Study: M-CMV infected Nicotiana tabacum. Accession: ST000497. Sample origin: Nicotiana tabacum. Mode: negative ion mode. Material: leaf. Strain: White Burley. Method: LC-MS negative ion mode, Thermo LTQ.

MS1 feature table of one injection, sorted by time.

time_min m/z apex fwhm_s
5.71 983.5 3.9e3 3
5.71 181.1 2.9e3 5
5.71 779.3 2.8e3 10
5.71 787.8 2.8e3 5
5.71 223.2 2.3e3 17
5.71 188.2 2.1e3 10
5.71 85.0 1.9e3 10
5.71 742.8 1.6e3 7
5.71 781.4 1.5e3 5
5.71 108.0 1.5e3 5
5.72 689.1 4.1e3 6
5.72 505.6 3.9e3 5
5.72 795.6 2.7e3 5
5.72 672.7 2.3e3 14
5.72 512.6 2.3e3 7
5.72 740.5 2.0e3 4
5.72 96.2 2.0e3 4
5.72 819.0 2.0e3 3
5.72 538.6 1.3e3 3
5.72 154.1 1.2e3 4
5.72 524.4 4.5e3 2
5.72 805.4 4.1e3 4
5.72 673.8 3.3e3 13
5.72 707.7 3.0e3 3
5.72 802.7 2.3e3 3
5.73 515.4 5.8e3 2
5.73 516.5 3.2e3 1
5.73 98.1 3.1e3 11
5.73 857.1 2.9e3 2
5.73 910.6 1.1e3 4
5.73 451.7 9.8e2 3
5.74 696.7 5.4e3 3
5.74 815.7 4.9e3 7
5.74 793.6 3.9e3 5
5.74 836.8 3.2e3 11
5.74 505.3 3.1e3 4
5.74 743.6 2.5e3 7
5.74 682.8 2.4e3 2
5.74 814.6 2.4e3 14
5.74 859.6 2.2e3 5
5.74 968.8 1.8e3 3
5.74 961.4 1.6e3 5
5.74 797.9 1.5e3 4
5.75 277.3 7.4e3 2
5.75 778.4 6.1e3 11
5.75 360.4 3.1e3 5
5.75 689.8 2.5e3 3
5.75 670.7 1.6e3 3
5.75 825.8 1.6e3 3
5.75 126.1 1.3e3 12
5.75 921.8 9.8e2 5
5.75 525.5 7.5e3 2
5.75 339.4 6.3e3 4
5.75 394.4 5.9e3 3
5.75 233.3 3.6e3 6
5.75 264.3 2.7e3 16
5.75 197.2 2.2e3 23
5.75 383.5 1.9e3 10
5.75 201.2 1.7e3 34
5.75 234.3 1.5e3 5
5.75 734.6 1.5e3 3
5.76 379.5 6.0e3 2
5.76 138.0 5.4e3 115
5.76 627.5 3.7e3 2
5.76 495.5 3.4e3 3
5.76 794.6 1.6e3 7
5.76 970.8 1.5e3 5
5.76 303.3 1.2e3 4
5.77 877.7 6.0e3 3
5.77 879.2 5.3e3 2
5.77 675.7 4.2e3 6
5.77 308.6 3.2e3 3
5.77 953.6 3.0e3 5
5.77 658.4 2.3e3 7
5.77 587.5 2.2e3 3
5.77 858.4 2.2e3 3
5.77 363.3 1.7e3 4
5.77 967.6 1.7e3 7
5.77 503.7 1.1e3 2
5.78 387.4 5.7e3 2
5.78 239.2 2.0e3 11
5.78 267.3 1.7e3 6
5.78 625.7 1.6e3 5
5.78 801.7 4.9e3 7
5.78 943.0 3.0e3 3
5.78 353.4 2.4e3 2
5.78 755.5 2.4e3 12
5.78 250.4 1.7e3 4
5.79 819.7 6.2e3 11
5.79 731.5 5.4e3 2
5.79 602.4 4.2e3 4
5.79 726.5 3.5e3 3
5.79 751.3 3.1e3 4
5.79 412.4 3.0e3 4
5.79 545.5 2.9e3 8
5.79 441.0 2.2e3 8
5.79 747.0 1.7e3 5
5.79 681.6 1.5e3 8
5.79 904.6 1.5e3 4
5.79 361.4 1.1e3 3
5.80 277.4 7.2e3 2
5.80 729.6 5.5e3 3
5.80 259.4 3.6e3 2
5.80 420.8 2.7e3 3
5.80 424.6 2.5e3 2
5.80 981.7 1.6e3 4
5.80 547.6 1.4e3 5
5.80 441.5 1.1e3 3
5.80 694.9 1.0e3 4
5.80 853.7 7.0e3 4
5.80 615.3 6.7e3 2
5.80 381.2 6.2e3 3
5.80 730.4 5.9e3 2
5.80 842.6 4.9e3 3
5.80 843.7 4.7e3 9
5.80 669.3 4.4e3 2
5.80 844.7 4.3e3 3
5.80 642.9 4.2e3 2
5.80 507.6 4.1e3 6
5.80 367.2 3.4e3 3
5.80 957.1 3.1e3 5
5.80 372.6 3.1e3 4
5.80 681.2 3.0e3 4
5.80 700.6 2.9e3 3
5.80 632.8 2.5e3 6
5.80 859.8 2.4e3 5
5.80 634.0 2.1e3 5
5.80 970.3 2.0e3 3
5.80 824.6 1.9e3 6
5.80 980.0 1.6e3 7
5.80 619.5 1.4e3 3
5.81 570.1 3.2e3 2
5.81 754.7 2.4e3 5
5.81 920.6 2.1e3 7
5.81 956.3 1.8e3 4
5.81 985.5 1.6e3 4
5.81 539.4 1.5e3 3
5.81 905.8 1.3e3 3
5.82 343.4 5.0e3 3
5.82 142.3 2.3e3 3
5.82 669.8 2.2e3 3
5.82 740.7 2.0e3 5
5.82 538.5 1.7e3 6
5.82 933.7 1.6e3 3
5.82 781.9 1.3e3 4
5.82 780.5 1.2e3 4
5.83 242.4 6.2e3 4
5.83 478.4 4.3e3 2
5.83 191.2 2.0e3 12
5.83 507.9 1.9e3 3
5.83 899.5 1.7e3 3
5.83 781.3 1.5e3 6
5.83 132.1 1.3e3 3
5.83 536.4 1.1e3 4
5.83 409.3 3.8e3 7
5.83 796.6 1.8e3 11
5.83 614.3 1.7e3 2
5.83 771.4 1.6e3 4
5.83 909.6 1.6e3 5
5.84 690.4 4.6e3 6
5.84 819.1 4.5e3 3
5.84 958.0 3.8e3 5
5.84 821.6 3.0e3 3
5.84 682.3 1.5e3 3
5.85 599.3 6.4e3 2
5.85 917.6 6.2e3 5
5.85 397.5 5.5e3 4
5.85 671.0 5.4e3 3
5.85 395.4 4.2e3 4
5.85 423.4 4.0e3 5
5.85 392.3 4.0e3 4
5.85 742.6 3.8e3 3
5.85 690.9 3.7e3 3
5.85 416.6 3.5e3 4
5.85 726.8 3.3e3 4
5.85 734.7 3.1e3 2
5.85 919.7 2.7e3 10
5.85 613.3 2.0e3 4
5.85 361.4 1.8e3 2
5.85 807.0 1.2e3 4
5.85 548.6 1.2e3 4
5.86 374.6 7.2e3 3
5.86 803.5 6.1e3 3
5.86 167.1 5.7e3 5
5.86 180.1 5.5e3 26
5.86 916.9 5.4e3 4
5.86 743.5 5.0e3 3
5.86 705.4 5.0e3 2
5.86 671.8 4.7e3 3
5.86 751.7 3.4e3 6
5.86 222.3 2.3e3 9
5.86 955.8 2.1e3 3
5.86 753.5 2.1e3 4
5.86 787.6 1.7e3 3
5.86 902.6 1.7e3 4
5.86 426.7 1.7e3 3
5.86 975.3 1.2e3 4
5.86 689.4 6.8e3 4
5.86 393.2 6.3e3 4
5.86 379.5 6.3e3 2
